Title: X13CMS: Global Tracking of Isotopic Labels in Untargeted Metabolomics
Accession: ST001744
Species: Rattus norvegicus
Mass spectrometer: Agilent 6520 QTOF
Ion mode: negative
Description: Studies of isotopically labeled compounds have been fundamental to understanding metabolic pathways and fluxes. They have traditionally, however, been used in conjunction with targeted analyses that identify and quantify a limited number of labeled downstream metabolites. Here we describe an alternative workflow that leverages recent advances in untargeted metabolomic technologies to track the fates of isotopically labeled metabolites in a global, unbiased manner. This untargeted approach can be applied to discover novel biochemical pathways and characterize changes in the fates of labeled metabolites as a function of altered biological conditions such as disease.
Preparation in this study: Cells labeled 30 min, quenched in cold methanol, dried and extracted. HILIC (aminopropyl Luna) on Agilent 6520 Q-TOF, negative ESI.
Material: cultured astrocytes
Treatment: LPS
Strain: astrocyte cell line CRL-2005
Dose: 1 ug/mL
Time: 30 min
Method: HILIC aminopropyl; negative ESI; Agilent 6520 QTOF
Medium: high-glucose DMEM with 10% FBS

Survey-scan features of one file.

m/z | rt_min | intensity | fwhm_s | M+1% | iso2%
812.670 | 19.88 | 2.8e3 | 23 | - | -
753.735 | 19.88 | 2.5e3 | 22 | - | -
559.117 | 19.88 | 2.2e3 | 54 | - | -
460.895 | 19.89 | 4.1e3 | 63 | - | -
513.024 | 19.89 | 2.6e3 | 55 | - | -
752.761 | 19.89 | 2.5e3 | 9 | - | -
959.556 | 19.89 | 2.5e3 | 32 | - | -
310.070 | 19.91 | 2.5e3 | 36 | - | -
453.070 | 19.93 | 5.2e3 | 36 | - | -
900.671 | 19.93 | 3.8e3 | 50 | - | -
101.071 | 19.93 | 3.6e3 | 81 | - | -
477.115 | 19.93 | 3.4e3 | 66 | - | -
783.683 | 19.93 | 3.2e3 | 32 | - | -
539.119 | 19.93 | 2.6e3 | 29 | - | -
227.199 | 19.93 | 2.4e3 | 6 | - | -
1017.525 | 19.93 | 2.4e3 | 50 | - | -
147.065 | 19.94 | 7.7e3 | 51 | - | -
344.981 | 19.94 | 7.1e3 | 71 | - | -
1012.607 | 19.94 | 5.3e3 | 49 | 44 | -
894.704 | 19.94 | 4.4e3 | 4 | - | -
511.026 | 19.94 | 3.7e3 | 60 | - | -
889.863 | 19.94 | 2.8e3 | 25 | - | -
593.026 | 19.94 | 2.4e3 | 57 | - | -
726.794 | 19.94 | 2.3e3 | 11 | - | -
204.022 | 19.96 | 9.6e3 | 80 | - | -
838.729 | 19.96 | 9.5e3 | 45 | 38 | -
602.900 | 19.96 | 8.8e3 | 36 | 21 | -
380.889 | 19.96 | 8.4e3 | 57 | - | -
721.815 | 19.96 | 5.1e3 | 36 | - | -
714.991 | 19.96 | 3.7e3 | 31 | - | -
535.072 | 19.96 | 3.3e3 | 68 | - | -
725.732 | 19.96 | 3.1e3 | 29 | - | -
314.113 | 19.96 | 3.0e3 | 87 | - | -
863.802 | 19.96 | 2.8e3 | 27 | - | -
1056.913 | 19.96 | 2.7e3 | 26 | - | -
636.778 | 19.96 | 2.3e3 | 56 | - | -
1000.951 | 19.96 | 2.2e3 | 15 | - | -
776.830 | 19.97 | 3.4e3 | 15 | - | -
718.889 | 19.97 | 3.1e3 | 23 | - | -
1058.910 | 19.97 | 2.8e3 | 22 | - | -
804.837 | 19.97 | 2.7e3 | 21 | - | -
628.941 | 19.97 | 2.5e3 | 19 | - | -
665.767 | 19.97 | 2.4e3 | 33 | - | -
667.775 | 19.97 | 2.3e3 | 12 | - | -
867.723 | 19.97 | 2.3e3 | 13 | - | -
263.978 | 19.97 | 2.2e3 | 48 | - | -
322.930 | 19.99 | 9.2e3 | 52 | - | -
606.896 | 19.99 | 9.0e3 | 38 | 19 | -
948.819 | 19.99 | 6.6e3 | 30 | 39 | 68
890.860 | 19.99 | 6.0e3 | 27 | - | -
832.900 | 19.99 | 5.4e3 | 28 | - | -
1006.779 | 19.99 | 5.2e3 | 31 | 50 | 83
291.128 | 19.99 | 5.2e3 | 40 | - | -
395.113 | 19.99 | 4.9e3 | 47 | - | -
666.833 | 19.99 | 4.6e3 | 17 | - | -
1004.784 | 19.99 | 4.1e3 | 32 | 46 | -
842.680 | 19.99 | 4.0e3 | 40 | - | -
781.763 | 19.99 | 3.9e3 | 40 | - | -
692.832 | 19.99 | 3.2e3 | 33 | - | -
746.878 | 19.99 | 3.2e3 | 15 | - | -
805.841 | 19.99 | 3.1e3 | 28 | - | -
864.792 | 19.99 | 3.0e3 | 39 | - | -
897.684 | 19.99 | 2.5e3 | 39 | - | -
1074.534 | 19.99 | 2.4e3 | 38 | - | -
865.784 | 19.99 | 2.4e3 | 27 | - | -
167.044 | 19.99 | 2.3e3 | 89 | - | -
321.936 | 19.99 | 2.3e3 | 38 | - | -
307.009 | 19.99 | 2.2e3 | 51 | - | -
780.770 | 20.00 | 1.0e4 | 38 | - | -
720.815 | 20.00 | 9.5e3 | 39 | - | -
836.738 | 20.00 | 7.4e3 | 44 | - | -
782.760 | 20.00 | 6.4e3 | 42 | 31 | -
830.907 | 20.00 | 6.2e3 | 25 | - | -
888.864 | 20.00 | 5.9e3 | 27 | - | -
898.678 | 20.00 | 5.8e3 | 50 | - | -
490.979 | 20.00 | 4.4e3 | 30 | - | -
894.717 | 20.00 | 3.9e3 | 8 | - | -
892.829 | 20.00 | 3.6e3 | 21 | - | -
1064.738 | 20.00 | 3.1e3 | 33 | 51 | 90
657.029 | 20.00 | 3.1e3 | 26 | - | -
712.987 | 20.00 | 3.0e3 | 31 | - | -
841.676 | 20.00 | 2.8e3 | 9 | - | -
597.075 | 20.00 | 2.6e3 | 22 | - | -
989.534 | 20.00 | 2.6e3 | 53 | - | -
886.868 | 20.00 | 2.5e3 | 33 | - | -
1116.871 | 20.00 | 2.5e3 | 21 | - | -
748.860 | 20.00 | 2.5e3 | 24 | - | -
225.006 | 20.00 | 2.5e3 | 16 | - | -
727.714 | 20.00 | 2.4e3 | 29 | - | -
605.901 | 20.00 | 2.4e3 | 32 | - | -
688.911 | 20.00 | 2.3e3 | 18 | - | -
773.947 | 20.00 | 2.3e3 | 16 | - | -
1114.873 | 20.00 | 2.3e3 | 15 | - | -
716.965 | 20.00 | 2.2e3 | 11 | - | -
891.847 | 20.00 | 2.2e3 | 23 | - | -
998.955 | 20.00 | 2.2e3 | 16 | - | -
954.649 | 20.02 | 3.9e3 | 47 | 53 | -
751.782 | 20.02 | 3.7e3 | 68 | - | -
755.702 | 20.02 | 3.1e3 | 45 | - | -
775.862 | 20.02 | 3.1e3 | 22 | - | -
1010.616 | 20.02 | 3.0e3 | 24 | - | -
655.031 | 20.02 | 2.9e3 | 37 | - | -
843.630 | 20.02 | 2.8e3 | 27 | - | -
812.676 | 20.02 | 2.7e3 | 21 | - | -
893.785 | 20.02 | 2.4e3 | 22 | - | -
433.018 | 20.02 | 2.3e3 | 13 | - | -
664.853 | 20.03 | 9.7e3 | 34 | 25 | -
896.689 | 20.03 | 6.2e3 | 50 | - | -
724.799 | 20.03 | 6.0e3 | 7 | - | -
946.824 | 20.03 | 5.6e3 | 29 | 51 | -
373.066 | 20.03 | 5.4e3 | 30 | - | -
774.938 | 20.03 | 4.0e3 | 31 | - | -
261.980 | 20.03 | 3.4e3 | 55 | - | -
835.813 | 20.03 | 3.0e3 | 28 | - | -
806.829 | 20.03 | 2.8e3 | 34 | - | -
901.586 | 20.03 | 2.8e3 | 48 | - | -
931.549 | 20.03 | 2.3e3 | 12 | - | -
919.836 | 20.03 | 2.2e3 | 14 | - | -
672.672 | 20.05 | 9.2e3 | 68 | - | -
778.776 | 20.05 | 8.6e3 | 40 | 45 | -
1014.599 | 20.05 | 6.1e3 | 51 | 37 | -
660.857 | 20.05 | 5.8e3 | 39 | - | -
772.947 | 20.05 | 5.6e3 | 27 | - | -
718.815 | 20.05 | 3.8e3 | 38 | 62 | -
608.892 | 20.05 | 3.7e3 | 41 | - | -
723.800 | 20.05 | 3.4e3 | 17 | - | -
770.946 | 20.05 | 3.2e3 | 34 | - | -
693.824 | 20.05 | 3.1e3 | 31 | - | -
837.742 | 20.05 | 2.9e3 | 39 | - | -
747.881 | 20.05 | 2.9e3 | 20 | - | -
1018.537 | 20.05 | 2.9e3 | 23 | - | -
752.774 | 20.05 | 2.8e3 | 9 | - | -
831.907 | 20.05 | 2.6e3 | 13 | - | -
319.939 | 20.05 | 2.5e3 | 48 | - | -
550.933 | 20.05 | 2.5e3 | 36 | - | -
1010.764 | 20.05 | 2.4e3 | 27 | - | -
726.802 | 20.05 | 2.4e3 | 12 | - | -
638.781 | 20.05 | 2.4e3 | 45 | - | -
722.811 | 20.07 | 9.8e3 | 37 | - | -
264.972 | 20.07 | 5.4e3 | 57 | - | -
828.907 | 20.07 | 3.2e3 | 28 | - | -
809.745 | 20.07 | 3.0e3 | 49 | - | -
753.738 | 20.07 | 2.7e3 | 22 | - | -
304.061 | 20.07 | 2.6e3 | 32 | - | -
697.732 | 20.07 | 2.6e3 | 28 | - | -
808.757 | 20.07 | 2.5e3 | 26 | - | -
873.584 | 20.07 | 2.5e3 | 20 | - | -
548.937 | 20.08 | 7.9e3 | 34 | - | -
840.722 | 20.08 | 7.6e3 | 48 | - | -
674.663 | 20.08 | 4.7e3 | 14 | - | -
750.793 | 20.08 | 4.2e3 | 41 | - | -
956.636 | 20.08 | 4.1e3 | 44 | - | -
691.836 | 20.08 | 2.9e3 | 33 | - | -
109.040 | 20.08 | 2.8e3 | 48 | - | -
814.654 | 20.08 | 2.7e3 | 59 | - | -
288.065 | 20.08 | 2.4e3 | 34 | - | -
1188.473 | 20.08 | 2.2e3 | 54 | - | -
724.792 | 20.10 | 5.1e3 | 23 | - | -
834.822 | 20.10 | 3.2e3 | 21 | - | -
696.741 | 20.10 | 3.2e3 | 47 | - | -
960.536 | 20.10 | 3.0e3 | 17 | - | -
1016.584 | 20.11 | 4.7e3 | 36 | - | -
695.758 | 20.11 | 2.7e3 | 14 | - | -
667.766 | 20.11 | 2.7e3 | 15 | - | -
988.533 | 20.11 | 2.6e3 | 26 | - | -
752.765 | 20.11 | 2.6e3 | 15 | - | -
759.614 | 20.13 | 3.8e3 | 67 | - | -
876.524 | 20.13 | 3.5e3 | 54 | - | -
1072.556 | 20.13 | 3.0e3 | 55 | - | -
963.468 | 20.13 | 3.0e3 | 55 | - | -
98.967 | 20.13 | 3.0e3 | 137 | - | -
847.538 | 20.13 | 2.9e3 | 34 | - | -
841.641 | 20.13 | 2.7e3 | 11 | - | -
810.735 | 20.13 | 2.7e3 | 34 | - | -
872.606 | 20.13 | 2.6e3 | 26 | - | -
870.621 | 20.13 | 2.5e3 | 23 | - | -
1070.564 | 20.13 | 2.4e3 | 39 | - | -
440.843 | 20.14 | 4.4e3 | 63 | - | -
666.846 | 20.14 | 4.2e3 | 11 | - | -
958.602 | 20.14 | 2.8e3 | 34 | - | -
216.037 | 20.14 | 2.5e3 | 62 | - | -
790.569 | 20.16 | 5.3e3 | 41 | - | -
880.520 | 20.16 | 3.8e3 | 24 | - | -
754.704 | 20.16 | 3.5e3 | 55 | - | -
666.686 | 20.16 | 3.2e3 | 78 | - | -
731.627 | 20.16 | 2.7e3 | 26 | - | -
871.628 | 20.16 | 2.6e3 | 51 | - | -
987.550 | 20.16 | 2.3e3 | 24 | - | -
178.048 | 20.18 | 8.8e3 | 96 | - | -
668.685 | 20.18 | 8.7e3 | 67 | - | -
846.550 | 20.18 | 6.2e3 | 68 | - | -
843.623 | 20.18 | 2.8e3 | 9 | - | -
809.744 | 20.18 | 2.3e3 | 8 | - | -
556.759 | 20.19 | 8.0e3 | 71 | - | -
732.626 | 20.19 | 5.3e3 | 46 | - | -
903.527 | 20.19 | 3.4e3 | 47 | - | -
935.483 | 20.19 | 2.8e3 | 43 | - | -
901.576 | 20.19 | 2.4e3 | 16 | - | -
1190.465 | 20.19 | 2.4e3 | 50 | - | -
498.801 | 20.21 | 6.9e3 | 69 | - | -
